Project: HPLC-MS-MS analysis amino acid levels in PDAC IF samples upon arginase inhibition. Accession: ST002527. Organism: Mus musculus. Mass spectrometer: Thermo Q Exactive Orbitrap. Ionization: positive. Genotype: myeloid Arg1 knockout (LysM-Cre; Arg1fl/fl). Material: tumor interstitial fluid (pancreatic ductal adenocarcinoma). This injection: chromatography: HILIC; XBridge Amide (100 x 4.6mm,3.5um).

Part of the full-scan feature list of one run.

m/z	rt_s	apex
109.1011	245	7.4e4
230.2476	245	6.9e4
443.3078	245	6.1e4
290.2322	245	4.8e4
153.1346	245	4.6e4
345.1306	245	4.1e4
286.3101	245	3.7e4
298.1413	245	3.7e4
256.1905	245	3.4e4
321.1094	245	3.0e4
434.7791	245	2.9e4
463.2301	245	2.8e4
145.1222	245	2.7e4
347.1823	245	2.5e4
419.1694	246	2.5e5
264.1805	246	8.9e4
465.3208	246	7.1e4
487.3339	246	5.4e4
260.2220	246	4.2e4
127.1117	246	4.0e4
455.3333	246	3.6e4
421.2952	246	3.4e4
388.2529	246	3.3e4
212.2007	248	2.4e5
436.1959	248	1.8e5
316.2590	248	1.2e5
457.1251	248	9.8e4
401.1587	248	8.5e4
113.0960	248	8.2e4
315.2751	248	4.8e4
441.1509	248	4.7e4
314.2438	248	4.6e4
300.2015	248	4.0e4
365.1567	248	3.9e4
303.1201	248	3.9e4
409.1832	248	3.6e4
344.2275	248	2.9e4
120.0807	248	2.5e4
218.9431	249	4.0e5
246.2062	249	2.3e5
278.9554	249	1.9e5
330.3361	249	9.3e4
205.0640	249	6.4e4
273.1671	249	6.2e4
251.1855	249	6.0e4
414.2871	249	5.6e4
277.1046	249	5.6e4
169.1334	249	4.5e4
289.1411	249	4.4e4
326.3937	249	4.3e4
360.9580	249	4.2e4
319.0938	249	4.0e4
302.2433	249	4.0e4
321.1306	249	3.8e4
494.4047	249	3.8e4
271.0941	249	3.4e4
123.0996	249	3.3e4
428.2846	249	3.3e4
384.2583	249	3.1e4
256.1754	249	3.0e4
223.1077	249	2.8e4
466.1746	251	2.2e5
436.3006	251	7.7e4
316.9196	251	4.2e4
102.0338	251	4.0e4
181.0219	251	3.9e4
263.1996	251	3.6e4
183.0244	251	3.4e4
449.2135	251	2.8e4
398.2889	251	2.7e4
170.0877	251	2.5e4
298.3642	252	5.8e4
480.3265	254	7.4e4
259.1764	254	6.0e4
422.3470	254	5.3e4
201.1233	254	4.4e4
443.2759	254	3.9e4
98.9748	254	3.7e4
472.3110	254	3.6e4
300.2278	254	2.7e4
313.3210	255	3.2e5
108.0807	255	1.6e5
401.2289	255	1.3e5
186.9952	255	1.1e5
458.3134	255	8.4e4
401.0867	255	7.2e4
488.3422	255	6.5e4
465.2451	255	4.7e4
104.1069	255	4.5e4
284.9722	255	4.5e4
245.0256	255	4.5e4
100.0392	255	4.1e4
217.1044	255	3.9e4
427.3021	255	3.8e4
444.3157	255	3.8e4
369.1416	255	3.5e4
317.0910	255	3.4e4
204.8312	255	3.4e4
239.1488	255	3.1e4
418.2428	255	3.0e4
490.7915	255	2.8e4
121.9695	255	2.7e4
117.1134	257	1.3e5
91.0533	257	1.2e5
184.1807	257	7.3e4
466.3729	257	7.2e4
129.1385	257	7.2e4
340.3565	257	7.1e4
487.3026	257	7.0e4
300.9458	257	6.4e4
326.2546	257	6.2e4
471.3286	257	5.4e4
301.1174	257	5.3e4
245.1148	257	5.0e4
439.1855	257	4.6e4
91.0518	257	4.4e4
83.0814	257	4.1e4
297.9909	257	4.0e4
185.1283	257	3.9e4
106.0862	257	3.4e4
127.1229	257	3.3e4
141.1021	257	2.9e4
192.2310	257	2.8e4
181.0367	257	2.8e4
360.2967	257	2.6e4
468.1910	258	6.0e4
213.9342	258	5.2e4
334.3100	258	5.0e4
155.0870	258	4.7e4
376.9318	258	4.5e4
260.1679	258	4.2e4
236.9152	258	3.9e4
230.9164	258	3.7e4
262.7581	258	3.5e4
193.1083	258	3.3e4
92.1102	258	3.3e4
349.1258	258	3.2e4
81.0422	258	2.8e4
125.0903	258	2.7e4
286.2124	260	6.4e5
288.2895	260	4.3e5
429.2922	260	1.1e5
451.3044	260	8.4e4
250.1411	260	5.4e4
274.2126	260	5.0e4
94.0651	260	4.8e4
330.2638	260	4.7e4
139.9147	260	4.0e4
224.0878	260	3.4e4
305.0989	260	2.7e4
407.2793	261	1.1e5
273.2286	261	1.1e5
430.3018	261	1.1e5
451.2294	261	9.1e4
216.1594	261	7.9e4
342.3715	261	6.9e4
394.3147	261	5.3e4
239.9771	261	4.5e4
342.2492	261	4.2e4
193.1433	261	4.2e4
200.0077	261	4.0e4
96.8021	262	5.7e5
474.3255	262	1.8e5
266.1153	262	1.6e5
89.0564	262	7.6e4
195.1379	262	5.4e4
214.9425	262	3.7e4
197.9604	262	3.0e4
201.0262	262	3.0e4
268.1309	264	4.3e5
101.0949	264	3.9e5
210.1488	264	3.5e5
250.1592	264	2.6e5
215.1753	264	2.3e5
468.2515	264	2.2e5
229.1910	264	2.1e5
89.0572	264	1.9e5
203.0078	264	1.8e5
495.2558	264	1.3e5
282.2786	264	1.3e5
485.1807	264	1.1e5
145.1215	264	1.1e5
101.0931	264	1.1e5
96.9281	264	9.1e4
401.1931	264	8.4e4
208.1622	264	7.6e4
492.2914	264	6.7e4
489.2913	264	6.7e4
101.3796	264	6.1e4
170.8542	264	5.4e4
318.2794	264	5.0e4
244.7868	264	4.9e4
166.0975	264	4.4e4
174.1318	264	4.3e4
111.3153	264	3.9e4
194.1173	264	3.3e4
218.9818	265	5.2e5
89.0590	265	3.6e5
469.1949	265	3.3e5
258.2791	265	3.0e5
